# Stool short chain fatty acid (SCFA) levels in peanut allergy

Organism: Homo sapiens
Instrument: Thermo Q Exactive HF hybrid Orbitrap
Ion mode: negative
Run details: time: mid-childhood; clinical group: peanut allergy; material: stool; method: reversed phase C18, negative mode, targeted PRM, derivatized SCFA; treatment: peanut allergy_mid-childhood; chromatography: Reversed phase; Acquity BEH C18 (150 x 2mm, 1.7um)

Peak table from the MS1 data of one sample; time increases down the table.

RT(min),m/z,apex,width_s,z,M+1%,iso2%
9.96,374.135,6.6e3,2,-,-,-
9.97,328.130,1.5e4,4,-,-,-
9.97,319.113,1.3e4,4,-,-,-
9.97,286.970,6.6e3,6,-,-,-
9.97,424.102,6.5e3,3,-,-,-
9.97,389.891,6.4e3,7,-,-,-
9.97,331.079,2.7e4,3,-,-,-
9.97,383.207,1.1e4,4,-,-,-
9.98,170.832,8.3e3,9,-,-,-
9.98,391.126,7.9e3,3,-,-,-
9.98,187.873,7.5e3,13,-,-,-
9.98,375.181,3.1e4,3,1,23,-
9.98,397.163,2.0e4,3,-,-,-
9.98,388.115,1.1e4,1,-,-,-
9.98,180.929,8.9e3,7,-,-,-
9.98,239.935,8.0e3,9,-,-,-
9.99,174.914,1.4e4,6,-,-,-
9.99,159.938,8.1e3,5,-,-,-
9.99,370.082,6.6e3,1,-,-,-
9.99,190.948,2.2e4,3,-,-,-
9.99,345.170,9.9e3,3,-,-,-
9.99,435.123,8.9e3,9,-,-,-
9.99,313.175,7.6e3,17,-,-,-
9.99,219.845,6.7e3,6,-,-,-
10.00,297.059,2.1e4,4,-,-,-
10.00,169.833,1.2e4,7,-,-,-
10.00,236.104,8.2e3,8,-,-,-
10.00,344.161,7.8e3,6,-,-,-
10.00,399.000,7.6e3,3,-,-,-
10.00,382.861,7.5e3,10,-,-,-
10.00,286.970,7.0e3,2,-,-,-
10.00,197.922,7.0e3,20,-,-,-
10.00,283.085,6.6e3,7,-,-,-
10.01,250.144,9.1e3,43,-,-,-
10.01,274.885,7.0e3,7,-,-,-
10.01,219.862,6.9e3,2,-,-,-
10.01,373.169,6.8e3,7,-,-,-
10.01,311.096,6.7e3,1,-,-,-
10.01,187.133,7.6e3,8,-,-,-
10.02,369.905,6.7e3,11,-,-,-
10.03,256.939,7.9e3,9,-,-,-
10.03,399.920,7.7e3,3,-,-,-
10.03,168.029,7.4e3,6,-,-,-
10.03,339.908,6.9e3,7,-,-,-
10.03,342.872,7.6e3,6,-,-,-
10.04,373.149,1.1e4,15,-,-,-
10.04,443.168,9.9e3,2,-,-,-
10.04,300.160,6.4e3,3,-,-,-
10.05,210.096,2.6e4,5,-,-,-
10.05,190.948,1.9e4,6,-,-,-
10.05,369.174,7.8e3,6,-,-,-
10.05,197.807,6.6e3,3,-,-,-
10.05,154.989,6.3e3,5,-,-,-
10.06,243.160,8.2e3,4,-,-,-
10.06,173.117,7.2e3,11,-,-,-
10.06,394.138,6.8e3,2,-,-,-
10.06,297.062,3.1e4,6,1,18,-
10.06,461.123,9.5e3,7,-,-,-
10.07,215.929,1.7e4,3,-,-,-
10.07,174.914,1.5e4,6,-,-,-
10.07,449.123,1.4e4,4,-,-,-
10.07,180.929,9.2e3,9,-,-,-
10.07,235.862,7.9e3,7,-,-,-
10.07,414.117,7.3e3,2,-,-,-
10.07,382.138,7.2e3,3,-,-,-
10.07,246.073,7.0e3,4,-,-,-
10.07,168.919,6.8e3,9,-,-,-
10.07,387.148,6.8e3,4,-,-,-
10.07,371.106,6.4e3,2,-,-,-
10.07,285.126,1.0e4,7,-,-,-
10.07,283.137,6.5e3,10,-,-,-
10.08,217.927,1.9e4,3,-,-,-
10.08,174.997,1.3e4,3,-,-,-
10.08,444.891,7.8e3,27,-,-,-
10.08,337.889,7.1e3,4,-,-,-
10.08,379.233,6.5e3,8,-,-,-
10.08,459.884,6.4e3,4,-,-,-
10.08,162.892,6.3e3,2,-,-,-
10.08,339.144,1.4e4,9,-,-,-
10.08,174.001,6.7e3,14,-,-,-
10.08,277.906,6.5e3,5,-,-,-
10.09,368.114,1.1e4,2,-,-,-
10.09,330.084,2.3e4,3,-,-,-
10.09,341.094,1.3e4,3,-,-,-
10.09,268.868,8.5e3,29,-,-,-
10.10,393.080,6.8e3,1,-,-,-
10.10,227.042,3.1e4,4,-,-,-
10.10,462.207,1.8e4,3,-,-,-
10.10,338.825,1.6e4,5,-,-,-
10.10,342.821,1.5e4,4,-,-,-
10.10,257.139,1.0e4,11,-,-,-
10.10,236.887,6.4e3,3,-,-,-
10.11,165.042,2.8e4,3,-,-,-
10.11,174.914,1.5e4,1,-,-,-
10.11,423.146,2.9e4,5,1,29,-
10.11,371.189,1.8e4,5,-,-,-
10.11,345.901,1.0e4,48,-,-,-
10.11,385.122,7.8e3,7,-,-,-
10.11,385.939,7.4e3,8,-,-,-
10.12,472.076,1.4e4,3,-,-,-
10.12,338.191,1.1e4,2,-,-,-
10.12,363.952,2.7e4,3,-,-,-
10.12,349.033,1.7e4,3,-,-,-
10.12,327.051,1.6e4,3,-,-,-
10.12,332.043,1.2e4,3,-,-,-
10.12,455.142,6.4e3,2,-,-,-
10.13,363.981,9.0e3,2,-,-,-
10.13,267.106,8.7e3,13,-,-,-
10.13,400.909,8.4e3,10,-,-,-
10.13,339.127,2.9e4,4,-,-,-
10.13,203.056,8.7e3,9,-,-,-
10.13,292.987,7.1e3,10,-,-,-
10.13,392.869,6.5e3,5,-,-,-
10.14,209.012,6.9e3,4,-,-,-
10.14,309.170,1.6e4,6,-,-,-
10.14,459.884,6.3e3,3,-,-,-
10.15,393.153,1.8e4,4,-,-,-
10.15,325.901,7.7e3,11,-,-,-
10.15,456.189,7.7e3,2,-,-,-
10.15,347.147,2.0e4,4,-,-,-
10.15,316.896,7.3e3,13,-,-,-
10.15,320.871,6.8e3,7,-,-,-
10.15,342.947,6.6e3,22,-,-,-
10.16,289.090,2.7e4,4,-,-,-
10.16,382.138,7.4e3,4,-,-,-
10.16,355.176,6.6e3,3,-,-,-
10.16,394.891,8.2e3,11,-,-,-
10.16,317.108,7.7e3,3,-,-,-
10.17,165.055,2.1e4,12,-,-,-
10.17,301.057,1.4e4,3,-,-,-
10.17,415.135,1.0e4,3,-,-,-
10.17,227.128,8.1e3,12,-,-,-
10.17,363.869,8.2e3,51,-,-,-
10.17,236.103,6.9e3,6,-,-,-
10.18,169.086,1.1e4,7,-,-,-
10.18,423.286,7.6e3,1,-,-,-
10.18,311.096,7.0e3,6,-,-,-
10.18,243.956,6.9e3,4,-,-,-
10.18,159.938,6.8e3,3,-,-,-
10.18,215.165,1.6e4,4,-,-,-
10.18,174.914,1.6e4,6,-,-,-
10.18,180.929,9.1e3,6,-,-,-
10.18,371.106,8.3e3,2,-,-,-
10.18,235.861,8.0e3,9,-,-,-
10.18,215.092,7.9e3,38,-,-,-
10.18,309.856,7.0e3,6,-,-,-
10.19,223.901,8.7e3,39,-,-,-
10.19,259.909,7.5e3,5,-,-,-
10.19,283.137,7.2e3,8,-,-,-
10.19,286.970,6.7e3,6,-,-,-
10.19,403.878,6.7e3,3,-,-,-
10.19,385.122,7.9e3,8,-,-,-
10.19,159.981,7.2e3,5,-,-,-
10.19,426.848,7.2e3,8,-,-,-
10.19,369.905,6.6e3,5,-,-,-
10.19,218.970,6.4e3,1,-,-,-
10.20,257.175,6.8e3,4,-,-,-
10.20,256.846,6.4e3,10,-,-,-
10.20,398.886,8.3e3,32,-,-,-
10.20,315.833,6.5e3,5,-,-,-
10.20,219.949,6.3e3,2,-,-,-
10.21,205.086,9.9e3,11,-,-,-
10.21,185.081,8.0e3,21,-,-,-
10.21,295.155,6.6e3,3,-,-,-
10.22,399.178,8.3e3,2,-,-,-
10.22,432.865,7.9e3,44,-,-,-
10.22,180.899,6.9e3,2,-,-,-
10.22,187.873,6.4e3,8,-,-,-
10.22,379.233,6.3e3,3,-,-,-
10.22,299.132,2.6e4,4,-,-,-
10.22,269.052,1.6e4,3,-,-,-
10.22,271.191,1.5e4,7,-,-,-
10.22,424.102,6.9e3,2,-,-,-
10.22,236.104,6.7e3,3,-,-,-
10.23,331.191,2.8e4,3,1,27,-
10.23,197.922,7.2e3,5,-,-,-
10.23,286.908,6.9e3,6,-,-,-
10.23,459.884,6.8e3,4,-,-,-
10.24,174.996,1.5e4,3,-,-,-
10.24,480.271,9.9e3,3,-,-,-
10.24,235.990,8.0e3,15,-,-,-
10.24,196.943,7.1e3,10,-,-,-
10.24,253.903,7.0e3,13,-,-,-
10.24,285.080,6.8e3,5,-,-,-
10.24,309.856,6.6e3,8,-,-,-
10.24,430.860,6.3e3,6,-,-,-
10.24,338.191,3.0e4,3,-,-,-
10.24,420.156,2.6e4,3,1,25,-
10.24,429.152,1.3e4,4,-,-,-
10.24,287.186,1.3e4,3,-,-,-
10.24,371.106,8.9e3,5,-,-,-
10.24,449.122,1.4e4,5,-,-,-
10.24,401.122,1.3e4,8,-,-,-
10.24,161.035,1.2e4,4,-,-,-
10.24,203.056,8.7e3,5,-,-,-
10.24,382.861,7.5e3,8,-,-,-
10.24,394.138,6.7e3,5,-,-,-
10.25,495.098,2.6e4,21,-,-,-
10.25,460.086,1.6e4,45,-,-,-
10.25,305.917,7.6e3,5,-,-,-
